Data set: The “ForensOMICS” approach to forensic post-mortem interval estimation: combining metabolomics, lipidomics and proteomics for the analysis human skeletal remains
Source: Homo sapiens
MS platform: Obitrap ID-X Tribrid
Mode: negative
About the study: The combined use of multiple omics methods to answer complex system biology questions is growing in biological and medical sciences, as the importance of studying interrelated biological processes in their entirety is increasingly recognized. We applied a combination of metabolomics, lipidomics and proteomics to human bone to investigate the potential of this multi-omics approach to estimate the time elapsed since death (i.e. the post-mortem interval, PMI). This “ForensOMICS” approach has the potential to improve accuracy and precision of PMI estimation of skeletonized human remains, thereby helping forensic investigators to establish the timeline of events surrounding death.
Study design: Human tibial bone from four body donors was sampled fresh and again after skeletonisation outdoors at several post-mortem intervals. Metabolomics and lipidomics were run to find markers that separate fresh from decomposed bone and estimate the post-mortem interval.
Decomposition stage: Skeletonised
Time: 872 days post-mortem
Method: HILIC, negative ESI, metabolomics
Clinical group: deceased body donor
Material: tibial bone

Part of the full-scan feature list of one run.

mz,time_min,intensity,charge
736.643,9.88,6.0e4,1
744.582,9.88,5.6e4,-
822.574,9.89,1.7e5,1
828.591,9.89,1.6e5,1
886.754,9.90,8.2e4,-
885.753,9.90,6.3e4,-
804.599,9.90,5.1e4,-
777.589,9.90,4.8e4,-
664.587,9.90,4.2e4,-
941.796,9.90,4.1e4,-
640.578,9.91,2.3e5,1
796.627,9.91,6.9e4,1
859.735,9.91,5.6e4,-
745.628,9.91,4.7e4,1
620.594,9.92,1.7e5,1
718.634,9.92,1.6e5,1
718.608,9.92,1.4e5,1
671.495,9.92,7.9e4,-
661.762,9.92,7.7e4,-
792.546,9.92,5.1e4,-
774.626,9.92,4.2e4,-
802.579,9.93,1.2e5,1
796.558,9.93,9.7e4,-
696.613,9.93,6.7e4,-
732.579,9.94,1.3e5,-
724.560,9.94,1.1e5,1
860.737,9.94,5.3e4,-
566.901,9.94,4.3e4,-
718.566,9.94,3.8e4,-
705.612,9.95,2.5e5,1
700.522,9.95,1.4e5,1
832.667,9.95,9.9e4,-
679.579,9.95,7.3e4,1
778.587,9.95,4.9e4,-
857.721,9.95,4.3e4,1
873.703,9.96,1.7e5,1
931.615,10.00,3.9e4,-
878.553,10.05,5.2e4,-
723.623,10.06,2.0e5,1
813.695,10.06,8.7e4,1
693.537,10.06,7.1e4,-
816.713,10.06,6.7e4,1
782.569,10.06,3.8e4,-
1046.768,10.08,5.9e4,1
712.627,10.09,1.2e5,1
370.242,10.10,5.3e4,-
763.619,10.10,3.8e4,-
738.659,10.11,6.6e4,1
728.628,10.11,5.5e4,-
394.261,10.12,1.3e5,-
815.710,10.12,1.1e5,-
736.604,10.13,8.0e4,1
555.476,10.13,7.4e4,1
782.594,10.13,4.5e4,-
839.710,10.13,1.7e5,-
885.714,10.14,6.2e4,1
944.621,10.14,4.1e4,-
729.633,10.15,8.8e4,1
799.590,10.15,7.2e4,1
919.597,10.15,7.0e4,-
780.630,10.15,3.8e4,1
702.614,10.16,2.2e5,1
742.654,10.18,5.8e4,1
710.627,10.20,2.8e5,-
700.600,10.20,1.6e5,1
654.594,10.20,1.0e5,1
746.595,10.20,7.2e4,1
719.628,10.21,1.5e5,1
774.624,10.21,1.0e5,1
810.574,10.21,6.0e4,-
693.594,10.21,5.0e4,-
727.617,10.21,4.7e4,-
714.538,10.22,1.2e5,1
756.462,10.22,8.4e4,-
823.540,10.22,6.3e4,-
816.591,10.22,5.1e4,1
738.576,10.22,4.6e4,-
466.301,10.22,4.1e4,-
887.726,10.23,1.6e5,1
719.566,10.23,7.7e4,-
634.610,10.23,7.6e4,1
662.607,10.23,6.4e4,1
658.589,10.27,2.1e5,1
867.631,10.31,1.8e5,-
877.551,10.31,6.5e4,-
676.622,10.32,6.2e4,-
726.614,10.33,8.0e4,1
910.679,10.33,6.9e4,-
411.268,10.33,4.7e4,-
677.625,10.33,4.6e4,-
824.542,10.33,4.1e4,-
782.685,10.33,3.9e4,1
894.650,10.34,6.6e4,-
869.630,10.35,1.4e5,-
824.616,10.35,5.2e4,-
817.725,10.38,1.8e5,1
863.731,10.38,1.0e5,1
885.714,10.38,6.4e4,1
852.603,10.38,4.1e4,-
682.633,10.40,1.8e5,1
